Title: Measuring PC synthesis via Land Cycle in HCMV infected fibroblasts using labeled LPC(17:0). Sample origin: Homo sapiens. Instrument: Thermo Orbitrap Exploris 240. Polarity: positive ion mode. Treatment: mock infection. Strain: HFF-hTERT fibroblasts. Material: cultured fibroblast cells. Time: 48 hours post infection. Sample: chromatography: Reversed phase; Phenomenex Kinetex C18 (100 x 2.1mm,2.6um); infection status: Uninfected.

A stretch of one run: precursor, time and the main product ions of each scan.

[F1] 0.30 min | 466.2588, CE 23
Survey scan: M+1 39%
247.057 43
228.967 73
223.890 43
202.066 100
159.089 55
88.978 50

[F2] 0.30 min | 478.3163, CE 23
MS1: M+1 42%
386.731 100
329.674 93
318.820 98
285.294 90
97.026 83

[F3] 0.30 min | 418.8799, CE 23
301.914 100
218.202 85
174.855 99
117.990 84
103.096 83
59.910 81

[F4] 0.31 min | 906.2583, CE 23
799.050 38
726.787 42
473.786 44
429.088 100
359.028 55
355.070 56
339.658 40
153.985 35

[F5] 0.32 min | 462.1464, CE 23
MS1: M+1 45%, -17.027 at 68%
228.966 85
219.037 92
127.333 95
117.666 88
97.232 91
94.907 99
82.330 84
67.235 100
60.164 87
54.677 85

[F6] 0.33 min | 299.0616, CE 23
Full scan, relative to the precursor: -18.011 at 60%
299.063 32
228.962 100
225.127 23
198.051 22
80.089 23

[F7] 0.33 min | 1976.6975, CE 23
437.809 19
382.852 23
346.194 19
228.966 100
202.259 22
202.089 35

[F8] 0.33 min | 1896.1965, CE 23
1547.279 93
1546.239 96
987.728 86
973.736 87
790.119 84
657.815 78
634.382 100
620.435 76
477.897 70
466.441 68
407.934 78
333.521 79
293.215 75

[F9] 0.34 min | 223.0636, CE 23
223.063 100
145.972 16
102.142 14

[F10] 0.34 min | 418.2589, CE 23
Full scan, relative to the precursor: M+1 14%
373.658 24
349.782 24
310.925 22
228.962 100
226.216 23
60.891 24

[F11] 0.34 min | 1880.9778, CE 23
1210.107 91
806.434 91
417.776 96
412.275 98
306.940 100
305.686 87
284.661 92
280.222 77
177.016 86

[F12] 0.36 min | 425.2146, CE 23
425.216 100
407.163 21
216.273 23
164.189 24
95.004 22
88.978 25

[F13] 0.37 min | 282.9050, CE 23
256.249 55
202.089 100
202.066 98
147.093 50
139.836 46

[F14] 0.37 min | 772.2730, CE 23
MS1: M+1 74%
685.368 53
512.281 51
331.113 55
311.213 54
289.007 51
264.981 51
202.089 100
201.069 49
187.098 63
165.991 47
80.948 75

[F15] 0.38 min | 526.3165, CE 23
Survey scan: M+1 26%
493.479 100
490.290 98
334.910 86
306.806 99
286.320 89
88.114 84
84.080 94

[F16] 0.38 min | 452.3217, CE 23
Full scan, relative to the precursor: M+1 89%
202.089 100
111.846 59
107.065 59
88.978 98

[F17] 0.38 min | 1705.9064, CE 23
909.243 64
908.519 65
808.902 67
759.477 60
738.371 62
624.496 81
577.643 58
495.524 64
473.308 58
410.075 60
374.598 54
273.533 55
223.465 58
202.089 100

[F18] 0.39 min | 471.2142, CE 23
471.214 100
371.952 14
228.976 26
228.960 47
88.925 13
77.927 13

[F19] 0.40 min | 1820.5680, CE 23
669.326 69
544.687 75
508.797 70
396.195 73
371.254 83
337.255 67
322.349 73
290.691 74
242.873 69
228.969 100
200.370 68
189.239 67
186.965 67
160.252 72

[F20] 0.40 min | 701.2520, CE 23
697.521 38
228.960 100
187.893 30
143.848 27
127.976 30
105.857 32
94.911 28
88.978 56

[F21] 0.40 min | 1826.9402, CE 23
1810.364 67
311.422 62
222.061 60
202.089 100
198.601 62
193.260 68

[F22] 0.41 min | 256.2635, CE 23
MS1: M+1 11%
256.263 100
65.944 1

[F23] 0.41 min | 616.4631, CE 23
431.948 99
169.264 81
117.654 100
117.443 90
103.874 96
101.770 94
89.060 95
82.678 84

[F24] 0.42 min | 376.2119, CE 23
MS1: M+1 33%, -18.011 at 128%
201.242 83
141.824 81
100.961 76
99.055 62
88.978 100
85.897 73
52.894 75

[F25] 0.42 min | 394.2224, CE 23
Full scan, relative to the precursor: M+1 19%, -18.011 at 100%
196.995 84
118.192 73
102.653 90
67.382 80
65.023 82
61.629 100

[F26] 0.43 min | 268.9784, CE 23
265.257 83
177.575 75
153.495 100
148.268 77
124.725 85
103.797 82
92.135 84
74.975 95
72.353 85
71.748 87
56.718 80
52.831 87

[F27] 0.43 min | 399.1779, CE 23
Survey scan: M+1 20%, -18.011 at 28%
399.178 100
393.428 3
228.960 2
224.843 2
224.194 2
133.864 2
75.023 2

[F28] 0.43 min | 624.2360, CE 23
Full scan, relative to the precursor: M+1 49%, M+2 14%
604.887 100
569.958 97
553.504 97
256.908 85
128.152 95

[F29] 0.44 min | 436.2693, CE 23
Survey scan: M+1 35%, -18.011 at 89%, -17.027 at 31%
277.330 87
246.097 100
107.024 89
88.978 99

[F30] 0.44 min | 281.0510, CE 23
281.051 100
202.089 73
202.066 75
168.880 38

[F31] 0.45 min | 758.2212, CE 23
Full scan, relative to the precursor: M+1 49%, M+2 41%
503.107 50
429.089 57
415.036 34
359.029 33
355.070 39
341.018 7
299.062 100
281.050 28
239.095 20
228.971 7
225.043 10
221.085 12
167.056 10
149.045 7

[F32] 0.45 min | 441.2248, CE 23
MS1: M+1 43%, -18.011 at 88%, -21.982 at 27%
441.224 100
350.011 3
276.236 3
235.065 3
233.140 3
213.796 3

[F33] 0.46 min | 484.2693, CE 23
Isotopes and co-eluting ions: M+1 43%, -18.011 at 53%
484.274 100
267.375 24
222.525 24
148.606 23
120.810 22
116.644 24
114.031 21
59.957 26
52.653 23

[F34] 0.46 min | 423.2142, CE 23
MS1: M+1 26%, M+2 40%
423.214 100
413.749 5
347.072 5
264.973 6
251.813 6
228.856 5
196.073 6
184.811 6
79.891 6
57.062 5
51.066 5

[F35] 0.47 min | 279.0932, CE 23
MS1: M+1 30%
279.093 100
228.959 5
115.034 5
62.046 4

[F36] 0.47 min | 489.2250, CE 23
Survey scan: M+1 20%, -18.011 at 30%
489.225 100
437.495 5
434.832 6
359.002 5
228.964 8
76.989 5

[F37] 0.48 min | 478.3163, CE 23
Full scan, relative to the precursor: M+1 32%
228.957 100
167.807 75
104.134 81
67.988 89

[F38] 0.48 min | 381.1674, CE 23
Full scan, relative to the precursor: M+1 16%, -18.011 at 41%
381.168 100
281.270 6
246.047 6
228.969 6
202.089 12
186.047 5
124.121 6
89.021 6

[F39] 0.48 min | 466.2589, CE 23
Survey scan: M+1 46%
202.066 100
119.003 51
116.931 49
107.147 46

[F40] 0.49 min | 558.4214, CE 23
519.332 22
202.078 100
126.989 17
117.099 16

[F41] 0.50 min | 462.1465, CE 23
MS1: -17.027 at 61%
344.340 19
272.790 20
202.078 100
114.893 15

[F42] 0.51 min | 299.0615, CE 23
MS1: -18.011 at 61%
251.988 14
228.965 36
225.127 17
202.078 100
83.884 13
63.940 13

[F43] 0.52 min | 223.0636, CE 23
223.064 78
202.078 100
146.156 14
67.889 14
65.023 17

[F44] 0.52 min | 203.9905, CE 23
203.990 100
202.078 98
191.218 17
145.060 13
58.048 16

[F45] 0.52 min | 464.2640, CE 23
386.715 24
384.120 21
311.003 20
228.966 36
205.918 20
202.078 100
68.994 19

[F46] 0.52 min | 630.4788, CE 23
358.801 14
328.705 14
288.967 17
202.078 100
190.942 15
181.125 17
124.128 15
115.010 14
67.964 15

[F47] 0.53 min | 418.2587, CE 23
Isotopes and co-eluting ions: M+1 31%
228.960 21
202.078 100
104.934 18
97.069 16
88.978 20
70.015 18
67.014 16
65.903 17
61.885 18

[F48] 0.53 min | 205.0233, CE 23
205.023 100
202.078 59
169.867 11
125.168 10
99.034 10
88.978 14
88.862 11

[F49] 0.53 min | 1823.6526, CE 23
1425.074 19
1038.074 21
617.235 19
386.476 17
282.161 17
202.078 100
167.202 17
150.069 19

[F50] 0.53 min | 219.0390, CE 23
219.039 67
203.082 25
202.078 100
183.937 19
132.825 20
86.927 21
65.066 18

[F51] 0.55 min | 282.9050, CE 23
257.058 99
224.025 88
126.028 90
105.017 94
101.129 99
92.050 100
55.897 85

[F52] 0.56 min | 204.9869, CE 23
204.987 100
143.062 11
123.939 11
108.045 12
88.978 14
55.994 11

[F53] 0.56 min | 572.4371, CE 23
519.846 69
114.323 70
97.869 100
83.859 65
76.639 63
66.307 68
61.534 64

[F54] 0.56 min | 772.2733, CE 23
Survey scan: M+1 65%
429.676 95
298.940 84
295.101 94
293.922 89
186.875 78
80.948 100

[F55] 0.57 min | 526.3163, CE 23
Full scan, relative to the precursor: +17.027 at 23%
321.758 29
304.715 26
228.969 100
174.157 25
59.076 24

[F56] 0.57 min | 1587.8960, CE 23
1337.742 96
826.690 100
519.135 82
264.927 82
199.724 88
188.260 89
180.170 90
170.817 94
156.986 94
152.760 83

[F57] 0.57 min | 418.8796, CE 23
228.970 100
217.656 78
201.137 84
192.381 86
154.544 94
76.441 89
50.119 91

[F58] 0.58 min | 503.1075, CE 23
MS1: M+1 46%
481.392 46
436.846 49
415.038 100
343.753 54
299.061 89
281.053 72
153.804 44
89.894 42

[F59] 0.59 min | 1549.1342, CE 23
829.622 62
745.028 64
612.471 60
568.332 74
506.215 63
430.896 60
362.179 62
354.536 58
270.198 60
260.189 65
256.967 54
227.237 60
202.089 100
194.830 56

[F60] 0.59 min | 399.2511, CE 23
384.694 92
306.725 100
241.261 91
68.887 87

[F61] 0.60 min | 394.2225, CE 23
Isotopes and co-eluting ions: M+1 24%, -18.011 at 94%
291.286 49
202.089 100
88.978 68

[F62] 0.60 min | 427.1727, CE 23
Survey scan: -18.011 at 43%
427.171 100
316.266 20
261.071 17
87.982 20

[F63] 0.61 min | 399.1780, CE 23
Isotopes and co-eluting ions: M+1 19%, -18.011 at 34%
399.178 100
349.746 2
239.237 2
211.777 2
145.837 2
90.969 2
73.890 2

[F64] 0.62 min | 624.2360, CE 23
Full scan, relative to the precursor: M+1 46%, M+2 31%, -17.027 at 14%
611.787 53
498.459 48
400.928 54
202.089 100
160.874 48
125.080 49

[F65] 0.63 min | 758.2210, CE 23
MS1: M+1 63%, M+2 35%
503.108 63
429.089 65
415.037 39
359.028 47
355.070 57
341.018 13
299.062 100
295.103 10
281.051 44
239.095 22
225.043 8
221.085 19
167.055 9
149.045 17

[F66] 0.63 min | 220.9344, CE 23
202.089 59
200.222 31
190.914 26
116.027 29
100.985 27
90.977 100

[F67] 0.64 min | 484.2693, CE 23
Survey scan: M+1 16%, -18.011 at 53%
484.275 100
222.804 43
163.989 37
109.034 40
54.943 43

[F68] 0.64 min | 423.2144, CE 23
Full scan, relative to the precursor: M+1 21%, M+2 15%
423.214 100
228.972 9
228.959 7
117.033 6
106.102 5
69.949 6

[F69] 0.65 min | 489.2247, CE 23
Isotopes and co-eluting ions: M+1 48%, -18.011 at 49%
489.226 100
185.198 5
88.978 5
62.982 5

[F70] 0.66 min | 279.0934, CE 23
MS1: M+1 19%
279.093 100
233.239 4
176.878 4
165.167 4

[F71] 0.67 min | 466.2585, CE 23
267.509 81
241.644 82
192.540 100
169.677 97
169.191 98
109.424 99
101.376 90
81.314 89

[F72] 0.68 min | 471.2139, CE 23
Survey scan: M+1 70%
471.215 100
435.058 15
228.969 20
221.268 11
206.166 13
111.978 14
78.019 13
65.918 16

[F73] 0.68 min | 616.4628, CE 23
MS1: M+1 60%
331.903 70
318.400 68
233.399 64
228.967 100
220.567 63
220.311 62
185.024 77
128.325 62

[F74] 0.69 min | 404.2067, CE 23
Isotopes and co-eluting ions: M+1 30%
235.959 44
234.099 44
228.968 100
214.164 46
166.940 52
148.025 44
128.928 41

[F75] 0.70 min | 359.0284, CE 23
348.053 47
202.089 100
201.973 56
164.934 48
144.968 44
137.024 48
90.908 56
85.975 51

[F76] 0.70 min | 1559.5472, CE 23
1202.939 92
760.172 100
443.658 87
248.204 97
176.505 89

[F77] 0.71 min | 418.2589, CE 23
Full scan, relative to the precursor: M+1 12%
320.291 79
228.969 100
195.173 89
120.903 83
119.981 67

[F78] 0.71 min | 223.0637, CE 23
223.064 100
151.149 13
66.945 14

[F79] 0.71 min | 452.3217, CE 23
282.940 92
229.817 96
221.039 98
124.917 100

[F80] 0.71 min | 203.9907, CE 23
203.991 100
201.071 12

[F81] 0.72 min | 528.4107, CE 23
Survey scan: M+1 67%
156.905 93
105.944 84
84.955 100
72.022 96

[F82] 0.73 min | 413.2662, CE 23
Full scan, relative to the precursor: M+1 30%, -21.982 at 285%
413.266 100
388.856 14
195.980 12
172.965 13
88.978 15
64.891 12

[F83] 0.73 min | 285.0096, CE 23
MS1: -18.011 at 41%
214.981 45
202.066 100
74.874 47
59.016 46

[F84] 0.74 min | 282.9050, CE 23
114.682 84
98.096 67
79.737 78
69.835 89
65.931 100
56.141 65

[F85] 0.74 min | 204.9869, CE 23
204.987 100
168.834 12
133.089 13
88.978 16
52.052 13

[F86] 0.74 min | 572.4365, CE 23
516.350 89
410.479 100
354.083 77
126.901 96
65.921 80

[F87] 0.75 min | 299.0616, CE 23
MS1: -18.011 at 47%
299.062 100
290.072 75
228.963 84
226.003 94
148.896 87

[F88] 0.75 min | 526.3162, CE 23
516.511 85
344.662 89
326.938 81
319.814 100
140.979 91

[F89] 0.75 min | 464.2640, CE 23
235.903 16
202.078 100
125.861 15
66.883 16

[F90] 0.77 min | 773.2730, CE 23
676.367 21
407.989 20
348.666 23
337.727 23
320.746 21
291.280 21
288.950 21
228.966 100
219.926 24
207.159 22
202.078 97
136.111 22
107.967 27

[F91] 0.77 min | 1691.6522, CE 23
1328.446 21
1075.991 20
695.556 19
373.062 20
316.224 18
276.078 18
223.935 24
202.077 100
184.936 20
